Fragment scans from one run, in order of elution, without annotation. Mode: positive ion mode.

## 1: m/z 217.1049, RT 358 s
m/z intensité
89.0577 18
93.9558 36
95.0825 22
111.0440 24
137.9659 25
153.0167 36
159.0931 24
162.9626 33
169.0402 42
175.0949 30
200.0807 27
217.1068 100

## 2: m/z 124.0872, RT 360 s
m/z intensité
123.0913 38
124.0359 47
124.0846 100
124.1057 32

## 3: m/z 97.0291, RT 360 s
m/z intensité
97.0228 78
97.0365 54
97.0806 100
97.5112 49

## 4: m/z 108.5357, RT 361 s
m/z intensité
79.0174 26
89.9435 79
96.0114 100

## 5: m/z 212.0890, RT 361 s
m/z intensité
93.0352 58
127.0283 36
130.0853 91
153.9773 43
168.0957 33
175.1108 47
183.1533 36
194.1418 11
197.1141 46
212.0913 100

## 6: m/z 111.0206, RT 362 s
m/z intensité
79.0139 23
87.0043 8
88.0242 100
91.0271 43
97.0279 78
98.8883 11
98.9258 12
99.0138 48
100.0103 27
100.0290 20
108.1369 15
109.0360 21

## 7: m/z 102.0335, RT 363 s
m/z intensité
79.0165 66
84.9637 35
86.0630 28
88.0240 100
91.0252 30
97.0329 34

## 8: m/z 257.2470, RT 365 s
m/z intensité
84.0883 96
111.1153 63
126.1650 59
131.1082 100
145.1221 75
150.1386 85
153.1619 61
181.1545 65
196.9550 71
221.1900 76
223.1281 83
223.1814 67
224.1000 52
239.1526 63

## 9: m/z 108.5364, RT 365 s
m/z intensité
86.0077 100
87.0035 59
89.0052 74
98.0085 60
99.0385 19

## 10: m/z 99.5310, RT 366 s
m/z intensité
79.0187 76
80.9928 68
88.0018 100
88.0252 90
92.8742 86
97.0247 85

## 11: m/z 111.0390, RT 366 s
m/z intensité
80.0261 55
88.0215 47
96.0114 59
97.0054 41
97.0289 53
99.0082 54
100.0341 62
100.9548 53
102.0443 69
109.0170 100

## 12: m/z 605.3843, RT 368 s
m/z intensité
139.0444 22
192.1057 16
265.2129 17
273.1708 16
294.1417 19
294.2109 16
325.1431 16
355.1556 28
369.1598 18
387.2199 18
541.4160 18
603.3520 16
603.3965 16
605.3849 100

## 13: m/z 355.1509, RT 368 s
m/z intensité
107.0666 24
136.9172 19
142.9376 42
156.9316 18
164.0404 20
172.9393 20
227.1245 20
232.1825 18
296.2877 19
300.8699 21
321.2870 25
331.1994 49
332.1995 19
355.1541 100

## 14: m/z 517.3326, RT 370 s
m/z intensité
178.1649 12
181.1277 12
211.1483 10
244.1711 12
281.2366 15
283.0799 11
313.1862 12
329.0514 10
398.1911 10
437.3907 13
482.3516 12
511.3228 12
515.3693 10
517.3309 100

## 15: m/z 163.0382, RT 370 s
m/z intensité
84.9608 56
103.9427 39
117.9781 44
123.0429 45
134.1264 42
135.9675 16
146.0719 27
163.0406 100

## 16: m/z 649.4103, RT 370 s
m/z intensité
177.1078 8
295.2008 8
340.1747 9
355.1536 14
380.2382 9
514.6997 8
517.1516 8
560.2177 9
575.8570 8
590.2232 10
607.3748 8
610.0037 8
638.1044 8
649.4116 100

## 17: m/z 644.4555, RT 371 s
m/z intensité
93.0716 42
187.9624 50
225.0414 42
227.1985 76
228.2045 100
254.0984 44
393.2599 45
459.3363 44
481.2084 42
537.3674 47
541.2869 44
578.6558 49
583.3804 43
627.4314 72

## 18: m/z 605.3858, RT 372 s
m/z intensité
101.0706 8
105.0685 9
106.0488 8
191.0382 9
197.9438 10
291.1367 10
307.1888 10
312.9892 9
417.2318 9
450.0742 9
460.2995 9
585.4274 9
603.3948 15
605.3856 100

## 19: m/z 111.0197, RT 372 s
m/z intensité
87.0042 75
96.0094 93
97.0289 69
99.0178 87
100.0122 100

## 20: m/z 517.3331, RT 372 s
m/z intensité
122.1053 10
151.1120 10
218.9753 9
232.1281 9
360.1633 9
410.7119 12
455.6879 8
461.1444 9
507.5089 9
509.9839 10
510.9541 9
515.2677 10
515.3266 12
517.3344 100

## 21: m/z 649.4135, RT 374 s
m/z intensité
155.0893 12
167.1074 9
261.1496 9
311.2438 12
337.2039 12
349.9265 10
378.2289 11
443.3058 9
449.3028 9
458.3058 14
571.3196 9
590.0637 9
647.3751 9
649.4164 100

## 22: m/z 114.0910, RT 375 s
m/z intensité
113.0303 11
113.9600 20
114.0704 14
114.0904 100
114.1299 13

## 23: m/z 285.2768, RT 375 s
m/z intensité
95.0942 40
101.0626 62
111.1132 34
156.1506 100
159.1382 28
188.1777 97
215.2058 72
226.1071 48
227.1366 91
228.0693 63
231.1327 98
243.1006 40

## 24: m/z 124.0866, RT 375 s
m/z intensité
99.5317 21
104.6451 47
124.0889 100

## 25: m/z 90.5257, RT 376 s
m/z intensité
79.0156 100
88.0236 46

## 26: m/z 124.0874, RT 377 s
m/z intensité
79.0139 13
90.0190 13
91.0270 17
91.9569 15
100.0321 15
106.9721 5
124.0848 100

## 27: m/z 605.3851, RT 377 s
m/z intensité
191.1042 72
211.1685 73
241.1364 79
263.0807 75
294.0611 76
312.2828 97
349.2241 73
373.2927 100
377.2321 80
388.1204 96
537.3443 89
567.6859 87
590.3487 90
594.7328 99

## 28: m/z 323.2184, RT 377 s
m/z intensité
95.0865 15
114.0917 10
115.0727 13
202.0427 14
211.0963 11
215.1826 13
217.1466 10
229.1304 15
263.2388 14
278.2841 15
293.1960 11
309.1773 13
321.2357 24
323.2191 100

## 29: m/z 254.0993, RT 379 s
m/z intensité
87.0474 42
97.0975 36
101.0627 40
107.0842 41
127.1494 54
147.1190 44
172.0966 97
173.0952 47
181.1625 35
186.1093 39
219.2068 100
229.9918 34
244.1588 42
254.0994 96

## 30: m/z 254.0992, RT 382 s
m/z intensité
87.0434 28
125.0955 35
147.1189 22
172.0956 100
181.9125 31
195.0791 28
198.0669 36
211.0616 38
213.0097 27
218.1995 24
219.2119 36
219.8942 25
237.2292 24
254.0997 64

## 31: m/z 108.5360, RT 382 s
m/z intensité
77.9958 85
90.9209 54
105.0135 100
107.0173 75

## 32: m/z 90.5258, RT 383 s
m/z intensité
78.1627 21
78.7191 23
81.5215 29
88.0230 100
90.5252 66

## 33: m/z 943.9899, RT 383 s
m/z intensité
119.0863 46
142.0446 44
168.1241 36
274.1116 46
349.1983 47
364.2040 41
385.1382 44
399.1830 46
455.1537 36
461.1490 42
514.1138 41
542.1384 39
695.6537 41
943.9920 100

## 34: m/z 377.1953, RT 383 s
m/z intensité
105.0686 31
153.0882 46
202.1699 43
215.1010 36
220.8208 36
227.1278 34
247.1405 34
296.1888 36
297.2403 100
310.7812 27
320.8741 36
330.1378 29
343.1805 38
375.2196 30

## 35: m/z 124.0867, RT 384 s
m/z intensité
105.9322 32
124.0852 100

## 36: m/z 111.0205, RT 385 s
m/z intensité
79.0280 9
87.0046 98
88.0184 25
92.9853 20
97.0262 100
109.0299 76

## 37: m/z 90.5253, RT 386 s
m/z intensité
79.0192 57
81.5215 50
83.0126 12
88.0218 100

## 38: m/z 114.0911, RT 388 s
m/z intensité
96.0796 13
114.0910 100

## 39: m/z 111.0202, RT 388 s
m/z intensité
79.0139 11
88.0047 37
88.0234 100
97.0092 36
97.0298 45
99.0148 25
100.0143 29
100.0302 45
106.0120 35
109.0193 34

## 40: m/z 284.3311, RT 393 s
m/z intensité
83.0869 10
83.1105 9
89.0578 10
104.0299 7
111.1174 12
135.0420 8
135.1170 10
181.1573 7
219.2050 8
227.1967 7
241.1181 7
247.2392 8
267.2664 8
284.3304 100

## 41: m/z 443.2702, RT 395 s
m/z intensité
124.9911 81
167.0433 56
189.1499 72
193.1405 59
195.1228 95
212.0940 65
306.2491 65
363.3133 100
387.2243 60
399.1717 54
402.1720 58
419.1748 60
424.2906 56
426.2008 54

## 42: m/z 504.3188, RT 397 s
m/z intensité
118.0774 23
121.0640 26
239.1494 40
273.1807 22
289.2470 22
303.1570 23
365.2818 20
407.3352 51
408.3449 29
424.3651 100
424.4375 20
425.3642 34
465.2515 24
485.3447 26

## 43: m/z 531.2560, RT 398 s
m/z intensité
133.0871 32
135.0973 16
137.0987 15
172.0996 16
254.0938 20
259.0688 17
275.1260 22
373.2042 15
393.2123 18
408.3744 18
451.3622 100
516.4552 18
529.3238 17
531.2543 54

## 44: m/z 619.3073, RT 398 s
m/z intensité
132.0783 5
142.9391 4
144.0989 5
187.1103 5
307.0112 4
309.1417 5
359.2623 4
437.2659 6
473.3305 5
499.3580 10
595.3341 5
603.3983 5
609.4319 5
619.3104 100

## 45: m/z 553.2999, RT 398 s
m/z intensité
97.9534 7
113.1551 7
137.0964 7
233.2319 7
289.2674 9
453.9372 7
469.3911 11
473.3439 100
473.6765 7
474.3457 37
475.3428 17
528.5972 7
537.4949 7
551.3605 27

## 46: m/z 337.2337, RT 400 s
m/z intensité
143.0769 39
191.1783 29
206.2032 45
239.0479 9
275.2908 25
277.1774 29
290.1368 15
295.0879 4
296.0893 10
321.1872 27
337.2305 100

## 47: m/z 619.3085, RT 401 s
m/z intensité
133.0831 6
166.1527 3
208.0944 3
217.9205 3
239.0864 3
265.1002 8
338.2376 3
352.1350 3
434.1039 3
499.3585 15
500.3602 8
539.4090 10
540.3589 3
619.3077 100

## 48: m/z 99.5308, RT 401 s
m/z intensité
85.5124 100

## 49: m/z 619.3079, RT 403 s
m/z intensité
177.1079 13
243.1532 8
250.9110 10
287.1480 8
327.1609 7
366.2552 8
395.2095 10
453.0988 7
499.3600 13
500.3633 10
515.3582 12
539.4254 15
617.4199 9
619.3104 100

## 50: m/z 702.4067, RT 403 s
m/z intensité
247.1497 6
256.1589 6
291.2384 6
358.2418 6
533.3265 7
587.4217 5
605.4225 100
606.4246 42
606.5138 5
607.4352 13
619.3676 6
621.3892 10
662.9573 8
685.5031 5

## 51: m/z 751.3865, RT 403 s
m/z intensité
239.0958 7
283.0028 9
298.8734 7
348.2662 9
385.2666 8
469.2047 7
631.4384 11
632.4439 13
650.4495 15
651.4502 12
671.5238 8
685.5239 8
749.4374 7
751.3862 100

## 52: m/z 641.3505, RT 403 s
m/z intensité
133.0923 9
137.1290 7
162.1238 8
177.1077 10
253.2163 12
339.2365 9
427.3339 7
453.3400 7
558.4572 8
561.3951 100
562.3967 28
627.4977 7
631.9325 9
639.4091 14

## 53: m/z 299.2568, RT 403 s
m/z intensité
76.0402 100
81.0680 68
88.9996 68
119.0818 77
133.1015 78
151.1120 78
153.1225 71
179.1400 83
183.1747 69
239.2342 96
257.2514 86
263.2350 74
263.9615 69
282.2576 81

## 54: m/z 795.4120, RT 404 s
m/z intensité
87.0450 6
103.0709 6
143.0674 8
209.1540 6
239.0879 6
287.1513 8
373.2004 6
501.8684 7
569.3540 6
579.0428 6
631.6926 6
675.4627 14
694.4663 15
795.4121 100

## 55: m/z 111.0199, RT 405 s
m/z intensité
79.0156 78
91.0232 88
97.0093 100

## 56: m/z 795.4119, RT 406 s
m/z intensité
302.2785 17
315.1875 17
395.1805 15
415.1959 19
485.1452 15
505.3526 19
616.3534 16
660.8348 18
695.4717 16
737.0589 18
749.9050 16
754.2391 15
781.3721 17
795.4139 100

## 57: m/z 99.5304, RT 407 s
m/z intensité
88.0047 85
88.0215 100
99.5292 98

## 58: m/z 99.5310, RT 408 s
m/z intensité
88.0213 100
93.0563 38
97.0074 69
97.0269 60

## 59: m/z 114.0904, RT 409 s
m/z intensité
89.9304 12
92.0446 20
102.0062 20
114.0930 100

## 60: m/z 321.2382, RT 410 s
m/z intensité
103.0751 26
138.1365 23
140.9592 28
172.1039 27
191.9709 23
193.1239 41
195.8824 23
207.0406 26
208.1577 24
215.0397 22
220.9980 23
261.1561 21
319.2132 25
321.2360 100

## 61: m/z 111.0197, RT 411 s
m/z intensité
82.0194 100
106.0141 98
111.0210 54

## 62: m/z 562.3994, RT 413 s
m/z intensité
174.0731 14
205.1256 13
235.0934 13
312.3107 14
312.7324 15
346.2324 13
417.7841 18
421.2449 12
422.8008 12
434.2986 12
447.2949 14
454.5046 13
482.3207 15
562.3985 100

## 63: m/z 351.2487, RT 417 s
m/z intensité
119.0840 53
121.0707 46
151.0974 100
173.1564 56
190.0970 48
257.0315 43
295.1256 48
295.2349 43
311.1316 87
312.2336 88
333.3021 66
333.3747 77
334.3299 46
349.2545 55

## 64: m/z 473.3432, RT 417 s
m/z intensité
89.0596 26
140.0802 30
232.1281 27
274.1477 26
311.1891 26
319.1563 22
330.2063 25
377.3255 58
384.2217 21
394.3471 42
395.2650 22
453.2766 23
471.2654 25
473.3455 100

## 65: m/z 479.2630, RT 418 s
m/z intensité
99.0445 8
175.0293 9
207.8194 8
322.1287 8
355.3170 9
356.2319 8
377.3365 8
399.3083 100
399.3702 8
400.3082 22
435.2399 8
461.3837 9
469.2740 9
476.2892 8

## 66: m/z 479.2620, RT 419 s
m/z intensité
133.0993 10
136.9522 11
161.1004 10
211.9608 10
212.0968 12
301.1047 11
338.9988 10
399.3057 100
399.3543 11
400.3176 18
465.4706 12
476.7795 10
477.2874 12
477.4178 10

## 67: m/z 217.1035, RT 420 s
m/z intensité
135.1113 53
156.9168 5
158.0543 43
172.0935 45
175.0976 40
187.1104 53
194.9848 50
195.2514 11
203.1405 52
213.0852 48
217.1031 100

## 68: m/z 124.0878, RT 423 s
m/z intensité
79.0528 15
124.0870 100

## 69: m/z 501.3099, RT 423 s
m/z intensité
89.0577 20
119.1014 26
133.0947 23
206.1720 20
230.0641 18
311.2404 19
312.2653 19
315.2927 19
329.1957 20
385.1693 19
397.2357 23
421.3562 100
481.2976 21
483.2165 20

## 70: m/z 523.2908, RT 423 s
m/z intensité
145.1173 18
153.0537 17
185.7857 21
212.2358 20
268.8481 16
363.2371 17
439.7845 21
443.3340 100
444.3386 27
485.7981 17
494.8305 25
509.4093 23
519.8267 24
521.3393 20

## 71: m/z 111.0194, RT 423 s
m/z intensité
79.0209 38
87.0023 34
88.0224 100
96.0075 41
97.0103 32
97.0283 74
98.0061 51
98.9949 44
99.0127 38
100.0122 38
100.0321 44
102.0081 42
106.0365 28
109.0205 50

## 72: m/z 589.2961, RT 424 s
m/z intensité
133.0841 18
197.1195 14
199.1005 16
262.0755 15
294.2280 15
295.2621 17
335.7452 17
368.1941 15
469.3415 24
469.3812 14
509.3376 17
509.4183 18
586.3848 15
589.3014 100

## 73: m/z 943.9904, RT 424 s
m/z intensité
95.0593 34
132.9845 34
164.1142 34
323.1425 42
383.1390 38
463.1485 39
511.2596 39
545.2713 73
601.5779 42
626.3976 34
824.8705 34
886.4583 34
941.3375 31
943.9923 100

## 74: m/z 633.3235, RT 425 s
m/z intensité
117.0858 7
124.0769 7
133.0854 6
217.1699 6
221.0865 6
239.0879 7
369.2209 7
377.2590 6
416.0022 7
513.3738 8
513.4509 7
617.5234 7
631.4086 7
633.3257 100

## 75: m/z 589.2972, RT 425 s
m/z intensité
89.0596 13
186.1163 13
266.9737 13
267.2303 14
313.2142 13
315.1839 14
373.2042 13
377.2667 15
386.8445 14
407.1701 14
416.7932 15
510.3340 22
554.1594 13
589.2988 100

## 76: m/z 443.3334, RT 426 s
m/z intensité
89.0633 28
171.1012 18
175.1001 17
225.0531 17
236.2133 21
240.0848 15
249.1255 28
297.1609 15
311.1700 15
391.0630 18
401.3069 17
407.3065 16
425.3143 20
443.3292 100

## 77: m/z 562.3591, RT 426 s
m/z intensité
101.0766 58
133.0854 100
141.1314 53
146.1007 65
151.1242 75
177.1129 55
191.0656 55
247.1340 50
253.1168 67
311.1524 46
482.4061 93
487.3500 50
526.7155 55
559.3518 46

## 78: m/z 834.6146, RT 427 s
m/z intensité
109.0982 33
133.0890 45
175.1502 38
177.1130 36
191.1399 35
247.2029 62
349.1535 37
410.2206 37
535.3416 39
646.4672 35
726.9263 33
779.5007 42
788.8360 33
834.6064 100

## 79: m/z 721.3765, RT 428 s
m/z intensité
109.0671 5
177.0497 6
195.0654 6
241.1088 6
265.1646 7
283.0232 6
497.1019 7
587.3631 5
589.2858 6
593.3039 7
601.4240 32
601.5299 6
604.1509 6
721.3763 100

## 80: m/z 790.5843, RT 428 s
m/z intensité
117.0946 30
131.0660 36
133.0914 45
177.1052 56
254.0953 32
265.1970 35
343.1548 29
421.3434 35
427.2083 30
589.3594 39
646.4021 32
677.3657 31
721.3727 44
790.5865 100

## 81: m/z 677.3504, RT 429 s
m/z intensité
195.0570 8
235.1424 7
316.8522 7
351.2481 8
379.8159 7
415.2650 9
525.2799 9
557.3959 46
558.4114 11
575.4041 9
597.4637 12
649.8838 8
663.1011 11
677.3487 100

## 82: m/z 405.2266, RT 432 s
m/z intensité
93.0715 13
99.0800 25
143.1031 16
181.9794 17
245.1629 19
246.1817 9
259.0463 9
325.2711 100
326.2799 52
328.3340 14
337.1672 15
361.1712 13
367.1801 6
403.3005 27

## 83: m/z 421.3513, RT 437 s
m/z intensité
89.0577 29
133.0888 57
133.1107 27
177.1136 30
183.2070 29
195.0402 29
221.1428 34
239.1450 30
255.2354 55
325.2704 26
327.0494 28
331.1425 26
359.2509 26
421.3469 100

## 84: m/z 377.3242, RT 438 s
m/z intensité
89.0591 41
107.9694 34
133.0789 33
135.1019 22
158.0867 26
195.1242 100
237.1644 40
255.2370 32
271.0917 32
273.7461 27
311.2611 25
315.2791 20
335.1880 25
337.1927 28

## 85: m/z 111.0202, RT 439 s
m/z intensité
89.0014 84
93.0351 62
97.0074 80
99.0127 62
100.0122 74
101.0107 63
106.0120 50
109.0255 100
111.0189 84

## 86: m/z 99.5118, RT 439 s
m/z intensité
79.0138 81
88.0291 100
90.5270 83
99.5116 88

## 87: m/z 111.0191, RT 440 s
m/z intensité
87.0024 78
88.0215 56
100.0082 66
100.0321 43
100.0719 13
100.9608 100

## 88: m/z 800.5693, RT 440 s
m/z intensité
87.0395 12
187.1456 12
199.1679 15
219.2125 14
281.2447 100
282.2474 27
310.9457 12
322.2070 15
413.3145 23
471.2315 31
697.5630 14
779.4285 13
796.5373 13
800.5711 37

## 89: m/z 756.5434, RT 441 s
m/z intensité
111.0859 14
117.0880 12
123.0384 13
133.0816 12
277.2536 14
281.2465 97
282.2493 27
313.2847 12
325.2652 12
347.3172 12
378.3294 12
471.2252 12
653.3899 12
756.5412 100

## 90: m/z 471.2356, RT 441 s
m/z intensité
88.9527 12
171.0648 16
195.1206 15
281.2433 14
311.3104 11
343.0662 12
351.2852 14
377.2977 12
391.3454 15
428.2590 15
433.2099 13
454.3438 11
469.4546 12
471.2341 100

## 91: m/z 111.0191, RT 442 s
m/z intensité
96.0094 66
97.0093 51
99.0125 53
100.0082 47
100.9567 28
106.0140 100
108.8450 25
108.9798 62
109.0151 55
109.0359 67
109.0753 42
111.0189 55

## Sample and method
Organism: Homo sapiens
MS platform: maXis
Treatment: personal products before study
Method: C18 positive ESI, maXis Q-TOF
Time: week 0
Clinical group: healthy
Material: skin swab, Face
Data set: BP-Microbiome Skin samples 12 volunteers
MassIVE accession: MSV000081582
